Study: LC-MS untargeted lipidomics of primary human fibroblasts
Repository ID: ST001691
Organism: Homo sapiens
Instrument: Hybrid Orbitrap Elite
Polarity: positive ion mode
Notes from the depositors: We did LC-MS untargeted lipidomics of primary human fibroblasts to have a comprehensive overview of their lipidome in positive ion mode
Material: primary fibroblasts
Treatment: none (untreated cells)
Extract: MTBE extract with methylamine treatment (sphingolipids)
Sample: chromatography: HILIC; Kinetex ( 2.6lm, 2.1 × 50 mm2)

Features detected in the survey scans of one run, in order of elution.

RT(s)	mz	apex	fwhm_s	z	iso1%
276	399.068	1.9e4	4	-	-
276	298.186	9.3e3	7	-	-
276	450.357	4.5e3	16	-	-
276	258.170	3.6e3	7	-	-
277	220.206	9.0e3	10	-	-
277	275.110	6.2e3	3	-	-
277	416.337	5.9e3	13	-	-
277	393.291	5.5e3	26	-	-
277	296.170	4.8e3	8	-	-
277	456.332	3.9e3	12	-	-
277	253.130	3.7e3	7	-	-
278	769.547	1.8e4	5	2	88
278	344.035	7.9e3	50	-	-
278	465.376	6.2e3	18	-	-
278	290.916	5.6e3	7	-	-
278	332.280	5.3e3	7	-	-
278	227.128	5.0e3	14	-	-
278	413.363	5.0e3	5	-	-
278	484.399	4.0e3	7	-	-
278	244.191	6.7e3	15	-	-
278	388.306	5.9e3	12	-	-
278	380.337	5.2e3	17	-	-
278	408.368	4.7e3	12	-	-
279	368.264	9.5e3	17	-	-
279	239.164	5.4e3	7	-	-
279	279.948	5.2e3	16	-	-
279	319.266	4.7e3	11	-	-
279	246.170	3.3e3	6	-	-
280	379.249	9.5e3	7	-	-
280	609.432	6.5e3	3	2	70
280	344.228	6.0e3	16	-	-
280	283.191	3.8e3	10	-	-
282	392.885	1.9e4	4	1	29
282	205.086	6.3e3	9	-	-
282	319.136	5.9e3	4	-	-
282	244.206	5.5e3	14	-	-
282	209.201	4.7e3	12	-	-
282	450.340	4.4e3	8	-	-
282	377.233	4.1e3	7	-	-
283	468.344	1.9e4	3	-	-
283	341.900	1.5e4	7	-	-
283	274.213	1.2e4	15	-	-
283	289.274	1.1e4	24	-	-
283	396.314	9.7e3	9	-	-
283	350.326	7.5e3	8	-	-
283	343.295	7.2e3	13	-	-
283	354.932	7.0e3	7	-	-
283	314.181	7.0e3	8	-	-
283	354.249	6.9e3	29	-	-
283	225.196	6.1e3	16	-	-
283	414.321	6.1e3	18	-	-
283	755.531	6.0e3	5	2	145
283	277.201	5.9e3	8	-	-
283	399.068	2.2e4	7	-	-
283	311.129	1.8e4	5	-	-
283	416.232	1.2e4	5	-	-
283	231.067	1.1e4	5	-	-
283	389.251	1.0e4	7	-	-
283	313.127	9.2e3	9	-	-
283	309.063	5.8e3	6	-	-
283	523.854	5.8e3	3	-	-
283	685.203	5.5e3	5	-	-
283	280.175	4.8e3	13	-	-
283	249.170	4.2e3	10	-	-
284	466.328	1.5e4	5	-	-
284	416.300	5.3e3	35	-	-
284	537.535	4.1e3	7	-	-
284	520.332	3.9e3	7	-	-
284	448.350	3.8e3	7	-	-
285	791.560	1.8e4	5	2	110
285	279.232	5.6e3	12	-	-
285	326.378	4.8e3	8	-	-
285	441.332	4.7e3	13	-	-
285	470.383	4.3e3	14	-	-
286	295.211	1.1e4	39	-	-
286	358.207	9.4e3	7	-	-
286	513.836	4.2e3	12	-	-
286	301.162	3.3e3	7	-	-
287	440.313	2.0e4	3	-	-
287	287.078	1.3e4	41	-	-
287	312.238	7.7e3	33	-	-
287	285.096	6.5e3	10	-	-
287	228.269	5.3e3	19	-	-
287	498.379	4.5e3	12	-	-
287	750.558	3.9e3	3	-	-
287	419.315	2.5e4	80	-	-
287	402.321	1.1e4	6	-	-
287	262.074	7.4e3	20	-	-
287	224.186	6.9e3	15	-	-
287	310.231	6.9e3	39	-	-
287	556.441	6.0e3	12	-	-
287	452.394	5.7e3	15	-	-
287	400.305	4.9e3	7	-	-
287	778.046	4.9e3	3	-	-
287	401.262	4.8e3	5	-	-
287	537.165	4.7e3	5	-	-
287	980.278	3.7e3	9	-	-
287	275.258	3.6e3	10	-	-
288	252.997	8.0e3	7	-	-
288	386.326	6.1e3	7	-	-
288	293.175	5.6e3	16	-	-
288	210.170	5.6e3	7	-	-
288	1146.332	5.4e3	7	-	-
288	262.253	5.3e3	22	-	-
288	284.207	5.2e3	7	-	-
288	304.300	5.1e3	12	-	-
288	295.227	4.6e3	6	-	-
288	227.175	4.5e3	6	-	-
288	257.303	3.0e3	7	-	-
289	372.319	1.7e4	15	-	-
289	500.394	6.0e3	4	-	-
289	463.192	5.9e3	6	-	-
289	378.358	5.7e3	7	-	-
289	907.259	5.4e3	14	-	-
289	376.060	4.9e3	31	-	-
289	241.180	4.8e3	7	-	-
289	236.165	4.7e3	7	-	-
289	332.279	4.3e3	9	-	-
290	306.300	1.1e4	73	-	-
290	279.180	1.1e4	29	-	-
290	794.605	1.0e4	11	1	52
290	393.291	7.5e3	3	-	-
290	325.220	6.3e3	16	-	-
290	290.916	5.8e3	32	-	-
290	402.094	5.7e3	5	-	-
290	300.897	5.6e3	19	-	-
290	313.237	5.3e3	21	-	-
290	227.164	4.7e3	13	-	-
290	261.149	4.1e3	4	-	-
290	1503.277	3.4e3	11	-	-
291	548.393	9.0e3	3	-	-
291	458.347	6.0e3	5	-	-
291	796.621	5.5e3	7	-	-
292	388.342	1.8e4	43	-	-
292	813.573	1.4e4	4	2	92
292	269.211	7.8e3	35	-	-
292	444.332	7.6e3	55	-	-
292	722.527	7.0e3	21	-	-
292	346.032	5.9e3	10	-	-
292	253.216	4.2e3	4	-	-
292	456.332	3.8e3	7	-	-
292	221.074	3.7e3	4	-	-
292	631.947	5.5e3	7	-	-
293	328.012	1.8e4	6	-	-
293	252.189	7.6e3	86	-	-
293	250.954	6.8e3	11	-	-
293	400.097	5.9e3	13	-	-
293	210.134	4.8e3	12	-	-
293	352.233	4.7e3	4	-	-
293	289.085	4.6e3	28	-	-
293	213.160	4.2e3	8	-	-
293	265.165	4.1e3	7	-	-
293	456.368	2.4e3	4	-	-
294	283.098	2.0e4	5	-	-
294	402.233	1.1e4	7	-	-
294	400.378	1.1e4	44	-	-
294	251.000	9.9e3	39	-	-
294	359.204	9.0e3	12	-	-
294	332.212	6.9e3	16	-	-
294	215.080	6.3e3	26	-	-
294	308.243	6.3e3	4	-	-
294	245.138	6.1e3	7	-	-
294	463.316	5.8e3	16	-	-
294	347.183	5.5e3	11	-	-
294	331.169	4.5e3	25	-	-
295	254.196	5.5e3	9	-	-
295	486.379	5.0e3	15	-	-
295	324.274	4.8e3	13	-	-
295	537.164	4.2e3	6	-	-
295	286.202	3.9e3	9	-	-
296	799.558	6.6e3	4	-	-
296	693.413	4.8e3	5	-	-
296	258.170	4.7e3	5	-	-
296	523.855	3.5e3	7	-	-
297	303.155	1.9e4	10	-	-
297	537.535	8.4e3	5	-	-
297	492.404	8.3e3	11	-	-
297	400.350	7.8e3	19	-	-
297	737.546	6.5e3	15	-	-
297	906.259	5.9e3	20	-	-
297	613.555	5.3e3	29	-	-
297	309.241	4.8e3	9	-	-
297	611.183	4.7e3	16	-	-
297	271.227	3.8e3	13	-	-
297	319.265	3.6e3	7	-	-
297	286.921	6.1e3	12	-	-
297	484.363	5.0e3	19	-	-
297	312.238	4.9e3	8	-	-
297	209.154	4.6e3	6	-	-
298	835.586	1.2e4	6	2	104
298	482.405	5.1e3	7	-	-
298	402.094	4.4e3	6	-	-
298	202.180	4.4e3	6	-	-
299	352.248	1.8e4	7	-	-
299	423.275	7.7e3	10	-	-
299	828.516	6.5e3	4	-	-
299	458.348	6.4e3	16	-	-
299	309.063	6.2e3	15	-	-
299	228.232	5.8e3	11	-	-
299	352.306	5.3e3	8	-	-
